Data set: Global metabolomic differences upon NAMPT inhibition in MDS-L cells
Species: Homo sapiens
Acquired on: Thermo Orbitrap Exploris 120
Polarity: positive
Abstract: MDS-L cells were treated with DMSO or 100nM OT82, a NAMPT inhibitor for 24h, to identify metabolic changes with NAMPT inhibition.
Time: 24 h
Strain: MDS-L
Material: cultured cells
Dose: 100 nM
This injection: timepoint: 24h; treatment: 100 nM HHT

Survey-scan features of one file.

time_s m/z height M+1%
251 109.524 2.9e5 -
251 249.957 7.8e4 -
251 358.454 6.4e4 -
251 110.008 6.3e4 -
251 170.961 5.9e4 -
251 348.071 5.1e4 -
251 117.055 4.4e4 -
252 98.016 2.0e5 -
252 143.959 1.1e5 -
252 166.004 6.9e4 -
252 172.991 6.7e4 -
252 365.193 4.4e4 -
252 83.086 4.3e4 -
252 172.996 1.0e5 -
252 131.035 7.8e4 -
252 130.979 6.0e4 -
252 179.991 5.1e4 -
252 111.985 4.0e4 -
252 197.992 1.4e5 -
252 217.998 1.4e5 -
252 190.004 9.6e4 -
252 128.971 8.2e4 -
252 98.537 6.4e4 -
252 255.232 6.3e4 -
252 98.526 6.2e4 -
252 201.008 6.0e4 -
252 137.964 5.5e4 -
252 98.498 5.2e4 -
252 135.992 4.1e4 -
252 98.487 4.0e4 -
253 193.989 1.6e5 -
253 78.500 9.0e4 -
253 163.491 6.2e4 -
253 169.002 5.2e4 -
253 481.725 4.2e4 -
253 98.016 2.2e5 -
253 128.951 1.3e5 -
253 578.926 8.0e4 -
253 301.976 6.3e4 -
253 233.470 9.0e4 -
253 88.023 7.0e4 -
253 96.011 6.5e4 -
253 83.039 5.6e4 -
253 104.522 5.3e4 -
253 173.956 5.0e4 -
253 110.034 3.3e4 -
253 188.979 7.7e4 -
253 155.967 7.1e4 -
253 176.950 5.2e4 -
254 102.509 9.2e4 -
254 98.524 5.5e4 -
254 356.955 4.8e4 -
254 445.120 4.1e4 -
254 143.959 1.4e5 -
254 318.908 6.1e4 -
254 331.916 5.0e4 -
254 302.916 6.1e4 -
254 261.491 5.6e4 -
254 104.542 1.0e5 -
254 175.977 6.6e4 -
254 177.974 4.8e4 -
254 177.008 4.1e4 -
255 113.029 1.0e5 -
255 130.979 5.9e4 -
255 103.039 4.9e4 -
255 607.924 4.1e4 -
255 89.496 3.6e4 -
255 156.966 4.2e5 -
255 89.003 6.5e4 -
255 104.031 5.8e4 -
255 111.541 4.1e4 -
255 174.957 3.9e4 -
255 115.017 2.8e4 -
255 100.014 2.5e5 -
255 86.006 1.2e5 -
255 92.504 9.4e4 -
255 235.960 8.7e4 -
255 78.999 8.4e4 -
255 100.932 6.6e4 -
255 354.932 6.2e4 -
255 117.024 5.9e4 -
255 336.935 5.6e4 -
255 114.073 4.5e4 -
255 169.086 3.2e4 -
255 175.492 7.7e4 -
255 119.517 6.9e4 -
255 79.997 6.2e4 -
255 140.981 5.7e4 -
255 119.514 5.4e4 -
255 96.011 5.0e4 -
255 189.008 4.6e4 -
255 190.979 4.0e4 -
255 163.940 3.6e4 -
256 91.505 3.7e5 -
256 106.022 6.2e4 -
256 87.506 5.9e4 -
256 318.792 4.8e4 -
256 173.960 3.2e4 -
256 200.991 6.8e4 -
256 143.963 4.1e4 -
256 198.001 3.8e4 -
256 133.975 1.2e5 -
256 72.937 8.8e4 -
256 288.893 6.7e4 -
256 69.495 6.0e4 -
256 178.086 4.4e4 -
256 139.003 2.7e4 -
257 100.014 2.0e5 -
257 112.021 6.0e4 -
257 105.520 4.5e5 -
257 109.524 1.6e5 -
257 108.015 1.4e5 -
257 101.012 9.2e4 -
257 173.001 6.8e4 -
257 177.975 4.8e4 -
257 134.973 4.6e4 -
257 98.500 3.6e4 -
257 98.498 3.2e4 -
257 150.988 3.2e4 -
257 112.520 2.3e5 -
257 90.055 5.3e4 -
257 116.962 1.0e5 -
257 78.999 6.8e4 -
257 249.957 6.3e4 -
257 102.553 5.3e4 -
257 179.991 5.2e4 -
257 337.439 3.7e4 -
257 102.533 3.3e4 -
258 183.988 4.5e5 -
258 100.014 2.3e5 -
258 271.894 3.9e4 -
258 255.939 3.8e4 -
258 87.506 3.5e4 -
258 115.968 3.1e4 -
258 349.449 3.0e4 -
258 113.030 1.4e5 -
258 82.022 9.8e4 -
258 179.493 6.5e4 -
258 117.982 5.2e4 -
258 128.019 4.4e4 -
258 98.489 3.4e4 -
258 96.011 4.5e4 -
258 193.999 4.4e4 -
258 201.976 3.9e4 -
258 168.066 3.5e4 -
258 182.496 3.0e4 -
258 71.029 5.2e4 -
258 101.020 4.2e4 -
258 107.522 4.2e4 -
259 143.959 9.5e4 -
259 87.505 6.6e4 -
259 189.980 2.8e4 -
259 98.016 1.4e5 -
259 363.790 5.2e4 -
259 155.070 4.1e4 -
259 272.902 3.8e4 -
259 128.042 3.1e4 -
259 177.972 3.1e4 -
259 112.967 1.5e5 -
259 114.066 4.2e4 -
259 163.133 3.3e4 -
259 138.055 2.8e4 -
260 101.012 1.2e5 -
260 133.975 8.5e4 -
260 200.991 6.4e4 -
260 69.994 6.1e4 -
260 149.988 1.7e5 -
260 103.039 7.9e4 -
260 72.937 6.5e4 -
260 94.547 6.1e4 -
260 318.792 4.3e4 -
260 607.923 2.9e4 -
260 143.959 9.0e4 -
260 112.021 4.7e4 -
260 154.486 4.5e4 -
260 170.986 3.0e4 -
260 156.066 2.9e4 -
260 296.860 2.7e4 -
260 156.991 4.0e5 -
260 98.016 1.3e5 -
260 172.993 4.8e4 -
260 96.011 4.5e4 -
261 113.518 4.4e4 -
261 288.892 3.9e4 -
261 331.284 3.2e4 -
261 101.011 8.4e4 -
261 170.961 4.8e4 -
261 201.976 3.5e4 -
261 175.492 3.0e4 -
261 331.916 4.2e4 -
261 186.131 3.2e4 -
261 140.071 3.2e4 -
261 173.081 2.9e4 -
261 100.014 2.3e5 -
261 98.016 1.2e5 -
261 99.034 4.9e4 -
261 348.071 2.7e4 -
262 114.066 3.2e4 -
262 143.959 9.8e4 -
262 200.990 4.4e4 -
262 286.892 3.3e4 -
262 158.118 2.8e4 -
262 328.434 4.3e4 -
262 133.927 4.2e4 -
262 199.029 3.9e4 -
262 145.990 3.4e4 -
262 206.938 2.9e4 -
262 119.029 1.9e5 -
262 98.016 1.1e5 -
262 133.975 1.0e5 -
262 363.790 4.5e4 -
262 139.018 2.8e4 -
262 87.044 2.8e4 -
263 89.011 8.0e4 -
263 87.506 4.8e4 -
263 252.944 3.2e4 -
263 138.495 3.2e4 -
263 74.531 2.9e4 -
263 91.028 1.5e5 -
263 172.996 7.4e4 -
263 248.901 3.6e4 -
263 91.054 3.2e4 -
263 313.929 3.5e4 -
264 236.957 4.5e4 -
264 92.014 3.5e4 -
264 170.469 3.5e4 -
264 370.355 2.8e4 -
264 89.002 4.0e4 -
264 251.929 3.5e4 -
264 138.055 3.4e4 -
264 155.107 3.2e4 -
264 124.978 3.1e4 -
264 610.184 2.8e4 -
264 91.505 2.6e5 -
264 357.449 3.1e4 -
265 133.975 9.3e4 -
265 143.959 8.9e4 -
265 149.979 2.9e4 -
265 166.004 2.8e4 -
265 92.504 4.9e4 -
265 172.152 3.9e4 -
265 222.112 3.1e4 -
265 144.982 4.8e5 -
265 181.996 1.1e5 -
265 101.012 9.9e4 -
265 87.506 3.7e4 -
265 94.547 3.6e4 -
265 137.964 3.5e4 -
265 117.028 3.2e4 -
266 69.495 4.3e4 -
266 118.029 3.6e4 -
266 140.070 3.0e4 -
266 448.291 8.2e4 -
266 113.029 6.3e4 -
266 119.536 4.6e4 -
266 155.987 3.3e4 -
266 167.055 3.2e4 -
266 275.960 3.2e4 -
266 78.500 4.0e4 -
267 98.016 1.0e5 -
267 173.001 3.7e4 -
267 87.505 3.4e4 -
267 113.029 6.0e4 -
267 155.967 3.4e4 -
267 86.060 2.9e4 -
267 187.096 2.9e4 -
267 101.011 6.7e4 -
267 101.060 4.4e4 -
267 86.506 4.2e4 -
267 186.131 2.9e4 -
267 183.101 2.9e4 -
268 156.991 2.6e5 -
268 167.977 3.5e4 -
268 184.097 2.7e4 -
268 112.520 1.2e5 -
268 128.107 3.8e4 -
268 78.500 3.0e4 -
268 105.520 2.3e5 -
268 350.933 3.6e4 -
268 154.086 2.7e4 -
269 87.505 3.8e4 -
269 280.961 3.8e4 -
269 261.491 2.8e4 -
269 181.996 7.4e4 -
269 91.542 3.5e4 -
269 252.944 3.1e4 -
269 170.469 2.8e4 -
270 236.957 3.0e4 -
270 78.500 2.8e4 -
270 87.506 4.5e4 -
270 200.991 3.7e4 -
270 273.892 3.2e4 -
270 318.908 3.0e4 -
270 167.070 3.0e4 -
270 99.081 2.9e4 -
270 120.027 3.0e4 -
270 301.976 3.2e4 -
270 141.091 2.8e4 -
271 100.014 2.1e5 -
271 173.985 3.5e4 -
271 299.889 2.8e4 -
271 119.029 1.1e5 -
271 181.996 8.0e4 -
271 112.520 1.0e5 -
271 143.959 7.1e4 -
271 231.916 4.1e4 -
271 96.515 2.7e4 -
272 101.060 4.0e4 -
272 113.029 4.6e4 -
272 122.964 3.3e4 -
272 100.033 3.1e4 -
272 111.044 2.9e4 -
272 112.976 2.8e4 -
273 67.996 3.7e4 -
273 78.500 3.2e4 -
273 140.070 3.1e4 -
273 200.991 2.8e4 -
273 170.961 2.8e4 -
274 72.937 2.8e4 -
274 96.515 2.8e4 -
274 68.993 3.4e5 -
274 156.102 3.2e4 -
274 162.076 2.8e4 -
274 98.016 8.6e4 -
274 101.012 7.8e4 -
274 96.553 2.8e4 -
275 115.964 2.8e5 -
275 99.011 1.8e5 -
275 129.903 2.8e4 -
275 68.993 3.4e5 -
275 148.958 3.7e4 -
275 132.976 3.3e4 -
275 105.520 1.8e5 -
275 91.028 1.4e5 -
275 120.027 3.4e4 -
276 101.012 7.9e4 -
276 172.996 3.8e4 -
276 87.506 3.7e4 -
276 247.468 2.9e4 -
277 98.016 4.7e4 -
277 69.994 3.2e4 -
277 112.021 2.7e4 -
277 115.964 2.7e5 -
277 201.991 2.7e4 -
278 100.513 6.5e4 -
278 113.029 4.0e4 -
278 200.991 2.9e4 -
278 112.520 7.8e4 -
278 101.012 7.3e4 -
279 160.965 2.7e4 -
279 119.029 7.6e4 -
279 98.016 4.5e4 -
279 78.500 2.9e4 -
279 68.993 3.1e5 -
280 172.996 3.9e4 -
280 101.012 7.4e4 -
280 321.987 2.8e4 -
281 98.016 6.0e4 -
281 101.011 7.7e4 -
281 129.018 2.9e4 -
282 172.995 3.8e4 -
282 96.010 2.8e4 -
283 115.964 2.0e5 -
283 87.506 3.2e4 -
283 217.998 2.7e4 -
284 238.431 3.7e4 -
284 172.996 3.1e4 -
284 140.071 2.9e4 -
284 101.012 7.2e4 -
284 153.959 3.1e4 -
284 224.465 2.9e4 -
284 185.092 2.8e4 -
284 233.470 2.8e4 -
285 252.886 3.3e4 -
285 160.965 2.9e4 -
286 143.959 7.9e4 -
287 120.027 3.1e4 -
287 83.038 7.6e4 -
288 173.985 2.7e4 -
289 119.029 4.7e4 -
289 111.530 3.0e4 -
290 143.959 7.7e4 -
290 101.012 7.0e4 -
290 129.018 2.7e4 -
291 101.020 3.2e4 -
291 96.553 2.7e4 -
292 92.504 2.7e4 -
293 86.097 2.8e4 -
293 101.011 7.1e4 -
294 155.993 3.6e4 -
294 158.972 2.8e4 -
294 101.012 6.6e4 -
299 87.506 2.8e4 -
